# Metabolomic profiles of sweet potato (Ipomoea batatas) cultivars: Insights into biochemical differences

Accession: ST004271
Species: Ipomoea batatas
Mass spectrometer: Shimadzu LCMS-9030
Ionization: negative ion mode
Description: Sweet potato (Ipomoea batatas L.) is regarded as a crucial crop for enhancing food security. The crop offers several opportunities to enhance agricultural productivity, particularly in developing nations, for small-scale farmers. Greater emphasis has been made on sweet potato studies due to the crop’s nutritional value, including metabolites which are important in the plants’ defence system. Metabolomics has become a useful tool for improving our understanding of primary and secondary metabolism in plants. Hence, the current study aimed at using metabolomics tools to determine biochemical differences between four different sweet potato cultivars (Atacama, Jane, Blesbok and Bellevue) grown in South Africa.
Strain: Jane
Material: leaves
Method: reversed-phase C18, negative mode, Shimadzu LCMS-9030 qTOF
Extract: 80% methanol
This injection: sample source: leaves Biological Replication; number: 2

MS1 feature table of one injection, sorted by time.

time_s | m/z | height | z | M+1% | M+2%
423 | 664.385 | 1.4e3 | - | - | -
423 | 295.228 | 2.5e3 | - | - | -
423 | 578.156 | 1.2e3 | - | - | -
423 | 577.206 | 1.2e3 | - | - | -
423 | 443.356 | 8.8e2 | - | - | -
424 | 565.458 | 1.5e3 | - | - | -
424 | 419.221 | 2.0e3 | 1 | 37 | -
424 | 622.290 | 1.0e3 | - | - | -
424 | 962.556 | 1.1e3 | - | - | -
424 | 565.506 | 9.1e2 | - | - | -
425 | 766.526 | 2.5e3 | - | - | -
425 | 633.323 | 2.1e3 | - | - | -
425 | 531.318 | 2.0e3 | 1 | 39 | -
425 | 573.292 | 1.4e3 | - | - | -
425 | 565.443 | 9.3e2 | - | - | -
425 | 616.302 | 3.0e3 | 1 | 35 | -
425 | 950.555 | 1.5e3 | - | - | -
425 | 760.533 | 1.3e3 | - | - | -
425 | 700.307 | 1.2e3 | - | - | -
425 | 704.250 | 1.1e3 | 1 | 57 | -
425 | 519.274 | 1.0e3 | - | - | -
425 | 600.308 | 8.9e2 | - | - | -
426 | 764.529 | 3.2e3 | 1 | 22 | -
426 | 431.318 | 9.7e2 | - | - | -
426 | 433.230 | 2.6e3 | - | - | -
426 | 567.341 | 1.1e3 | - | - | -
426 | 565.497 | 8.9e2 | - | - | -
426 | 620.195 | 1.1e3 | - | - | -
427 | 762.531 | 2.1e3 | 1 | 22 | -
427 | 701.356 | 1.7e3 | - | - | -
427 | 522.275 | 1.5e3 | - | - | -
427 | 564.455 | 1.2e3 | - | - | -
427 | 768.525 | 1.1e3 | - | - | -
427 | 443.350 | 1.1e3 | - | - | -
427 | 830.503 | 1.9e3 | 1 | 49 | -
427 | 275.169 | 1.5e3 | - | - | -
427 | 431.333 | 1.0e3 | - | - | -
429 | 527.300 | 1.0e3 | - | - | -
429 | 443.339 | 1.0e3 | - | - | -
429 | 621.237 | 1.5e3 | - | - | -
430 | 564.487 | 1.5e3 | - | - | -
430 | 580.410 | 1.1e3 | - | - | -
430 | 376.187 | 9.2e2 | - | - | -
430 | 375.185 | 2.1e3 | - | - | -
430 | 398.230 | 1.1e3 | - | - | -
431 | 596.185 | 8.8e2 | - | - | -
431 | 579.596 | 1.0e3 | - | - | -
431 | 699.244 | 8.8e2 | - | - | -
431 | 513.322 | 9.0e2 | - | - | -
431 | 596.452 | 2.5e3 | - | - | -
431 | 580.195 | 1.4e3 | - | - | -
431 | 696.218 | 8.9e2 | - | - | -
431 | 595.996 | 8.8e2 | - | - | -
431 | 596.431 | 2.6e3 | - | - | -
431 | 595.543 | 1.7e3 | 1 | 28 | -
431 | 580.463 | 1.2e3 | 1 | 56 | -
431 | 719.203 | 1.1e3 | - | - | -
432 | 869.376 | 1.1e3 | - | - | -
432 | 596.591 | 1.0e3 | - | - | -
432 | 580.231 | 1.1e3 | - | - | -
432 | 582.289 | 3.1e3 | - | - | -
432 | 313.167 | 1.9e3 | - | - | -
432 | 695.216 | 1.8e3 | - | - | -
432 | 580.158 | 1.1e3 | - | - | -
432 | 664.280 | 2.8e3 | - | - | -
432 | 580.428 | 2.0e3 | - | - | -
432 | 271.228 | 1.8e3 | - | - | -
432 | 595.562 | 1.4e3 | 1 | 47 | -
432 | 580.142 | 1.2e3 | - | - | -
432 | 579.555 | 1.2e3 | - | - | -
432 | 596.057 | 8.8e2 | - | - | -
433 | 579.569 | 1.1e3 | - | - | -
433 | 596.950 | 1.1e3 | - | - | -
433 | 595.620 | 9.8e2 | - | - | -
433 | 531.318 | 1.3e3 | - | - | -
433 | 735.208 | 1.1e3 | - | - | -
434 | 596.412 | 1.8e3 | - | - | -
434 | 463.247 | 1.6e3 | - | - | -
434 | 595.598 | 1.4e3 | - | - | -
435 | 653.250 | 1.1e3 | - | - | -
435 | 665.282 | 1.0e3 | - | - | -
435 | 716.261 | 9.9e2 | - | - | -
435 | 595.156 | 2.0e3 | - | - | -
435 | 597.449 | 1.1e3 | - | - | -
435 | 595.550 | 9.3e2 | - | - | -
435 | 580.165 | 1.7e3 | - | - | -
435 | 595.208 | 1.5e3 | - | - | -
435 | 596.043 | 9.0e2 | - | - | -
435 | 579.556 | 9.0e2 | - | - | -
435 | 731.265 | 1.4e3 | 1 | 50 | -
435 | 580.446 | 1.3e3 | - | - | -
435 | 580.394 | 1.0e3 | - | - | -
435 | 595.184 | 1.0e3 | - | - | -
435 | 637.244 | 1.4e3 | - | - | -
436 | 596.452 | 1.5e3 | - | - | -
436 | 583.287 | 9.7e2 | - | - | -
437 | 579.447 | 3.5e3 | - | - | -
437 | 581.412 | 8.9e2 | - | - | -
437 | 715.257 | 2.2e3 | - | - | -
437 | 563.345 | 2.7e3 | - | - | -
437 | 580.432 | 2.2e3 | - | - | -
437 | 567.285 | 1.1e3 | - | - | -
437 | 599.412 | 9.7e2 | - | - | -
438 | 452.924 | 1.2e3 | - | - | -
438 | 393.138 | 9.8e2 | - | - | -
438 | 376.152 | 9.2e2 | - | - | -
438 | 640.370 | 2.5e3 | - | - | -
438 | 425.270 | 2.5e3 | 1 | 43 | -
438 | 144.923 | 2.4e3 | - | - | -
438 | 659.365 | 1.7e3 | - | - | -
438 | 442.257 | 1.2e3 | - | - | -
438 | 380.150 | 9.6e2 | - | - | -
438 | 422.231 | 1.7e3 | - | - | -
438 | 561.124 | 1.5e3 | 1 | 34 | 60
438 | 192.929 | 1.4e3 | - | - | -
438 | 328.903 | 9.9e2 | - | - | -
438 | 657.369 | 3.3e3 | - | - | -
438 | 493.136 | 2.5e3 | - | - | -
438 | 248.961 | 2.4e3 | - | - | -
438 | 579.201 | 2.2e3 | - | - | -
438 | 445.131 | 1.6e3 | - | - | -
438 | 384.936 | 1.3e3 | - | - | -
438 | 654.361 | 1.1e3 | - | - | -
438 | 579.578 | 9.8e2 | - | - | -
438 | 697.374 | 9.8e2 | - | - | -
438 | 636.372 | 9.7e2 | - | - | -
438 | 576.332 | 9.4e2 | - | - | -
438 | 464.152 | 3.3e3 | 1 | 39 | -
438 | 535.386 | 2.2e3 | 1 | 52 | -
438 | 580.449 | 1.6e3 | - | - | -
438 | 457.373 | 1.4e3 | - | - | -
438 | 923.524 | 1.4e3 | 1 | 55 | -
438 | 353.088 | 1.1e3 | - | - | -
438 | 783.246 | 1.0e3 | - | - | -
439 | 112.985 | 2.7e3 | - | - | -
439 | 375.148 | 2.3e3 | - | - | -
439 | 132.923 | 2.1e3 | - | - | -
439 | 316.948 | 1.9e3 | - | - | -
439 | 533.289 | 1.4e3 | - | - | -
439 | 629.111 | 1.3e3 | - | - | -
439 | 423.147 | 1.1e3 | - | - | -
439 | 423.228 | 9.5e2 | - | - | -
439 | 475.263 | 1.9e3 | - | - | -
439 | 323.189 | 1.5e3 | - | - | -
439 | 658.372 | 1.5e3 | - | - | -
439 | 339.200 | 1.1e3 | - | - | -
439 | 554.273 | 1.0e3 | - | - | -
439 | 810.503 | 2.7e3 | - | - | -
439 | 406.146 | 2.6e3 | - | - | -
439 | 696.372 | 1.7e3 | - | - | -
439 | 873.449 | 1.2e3 | 1 | 62 | -
439 | 422.142 | 1.2e3 | - | - | -
439 | 396.891 | 1.1e3 | - | - | -
439 | 580.410 | 9.8e2 | - | - | -
439 | 397.119 | 2.7e3 | - | - | -
439 | 435.243 | 2.7e3 | - | - | -
439 | 477.408 | 2.4e3 | - | - | -
439 | 476.513 | 1.4e3 | - | - | -
439 | 495.132 | 1.1e3 | - | - | -
439 | 838.488 | 1.1e3 | - | - | -
440 | 398.115 | 3.3e3 | 1 | 35 | -
440 | 612.254 | 2.1e3 | - | - | -
440 | 540.332 | 1.9e3 | - | - | -
440 | 117.928 | 1.6e3 | - | - | -
440 | 680.240 | 1.1e3 | - | - | -
440 | 477.818 | 9.9e2 | - | - | -
440 | 278.221 | 2.6e3 | - | - | -
440 | 567.351 | 1.9e3 | - | - | -
440 | 837.485 | 1.8e3 | - | - | -
440 | 502.227 | 1.1e3 | - | - | -
440 | 533.162 | 9.0e2 | - | - | -
440 | 811.499 | 2.1e3 | 1 | 49 | -
440 | 509.280 | 1.2e3 | - | - | -
440 | 575.261 | 1.1e3 | - | - | -
441 | 481.390 | 3.2e3 | - | - | -
441 | 485.279 | 2.6e3 | 1 | 29 | -
441 | 569.212 | 1.0e3 | - | - | -
441 | 327.182 | 9.2e2 | - | - | -
441 | 477.736 | 9.0e2 | - | - | -
441 | 501.224 | 3.3e3 | - | - | -
441 | 581.211 | 2.9e3 | 1 | 31 | -
441 | 595.417 | 1.8e3 | - | - | -
441 | 445.724 | 1.4e3 | - | - | -
441 | 445.932 | 1.3e3 | - | - | -
441 | 476.648 | 1.0e3 | - | - | -
441 | 579.163 | 1.9e3 | - | - | -
441 | 596.431 | 1.5e3 | - | - | -
441 | 476.875 | 1.2e3 | - | - | -
441 | 477.050 | 1.1e3 | - | - | -
441 | 506.326 | 2.2e3 | - | - | -
441 | 596.143 | 1.2e3 | - | - | -
441 | 481.519 | 1.1e3 | - | - | -
441 | 445.774 | 9.2e2 | - | - | -
442 | 596.240 | 1.0e3 | - | - | -
442 | 477.499 | 9.2e2 | - | - | -
442 | 476.209 | 1.8e3 | - | - | -
442 | 446.547 | 1.4e3 | - | - | -
442 | 476.178 | 1.3e3 | - | - | -
442 | 447.002 | 1.2e3 | - | - | -
442 | 446.421 | 1.2e3 | 2 | 78 | -
